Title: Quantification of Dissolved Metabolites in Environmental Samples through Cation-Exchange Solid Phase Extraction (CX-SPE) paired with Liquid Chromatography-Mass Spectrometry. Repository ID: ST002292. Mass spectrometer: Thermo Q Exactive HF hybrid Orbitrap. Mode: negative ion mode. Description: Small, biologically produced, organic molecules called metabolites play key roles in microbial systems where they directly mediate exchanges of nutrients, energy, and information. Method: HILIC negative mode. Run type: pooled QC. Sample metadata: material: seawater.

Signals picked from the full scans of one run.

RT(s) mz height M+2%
568 256.060 2.3e5 -
568 330.920 2.2e5 -
568 130.956 1.4e5 -
568 130.995 1.4e5 -
568 258.922 9.9e4 -
568 332.917 8.2e4 -
568 229.072 7.1e4 -
568 119.946 6.8e4 -
568 329.924 5.1e4 -
568 217.108 4.4e4 -
568 434.118 4.4e4 -
568 221.046 4.1e4 -
568 121.943 3.8e4 -
569 110.975 2.9e5 -
569 243.088 7.0e4 -
569 61.027 4.8e4 -
569 310.131 4.8e4 -
569 135.894 4.7e4 -
570 249.058 6.0e4 -
570 82.960 5.1e4 -
571 112.998 1.1e5 -
572 61.002 1.1e5 -
573 364.890 1.3e5 -
573 146.965 6.1e4 -
573 366.887 5.3e4 -
575 210.060 1.5e5 -
576 80.916 2.1e5 -
576 214.080 2.1e5 -
576 377.143 2.0e5 -
576 78.918 1.8e5 -
576 250.037 1.6e5 -
576 137.986 1.3e5 -
576 348.870 9.3e4 -
576 125.899 6.2e4 -
576 100.960 4.7e4 -
576 238.128 4.3e4 -
577 95.024 3.2e5 -
577 135.067 3.2e5 -
577 124.051 3.2e5 -
577 177.078 3.2e5 -
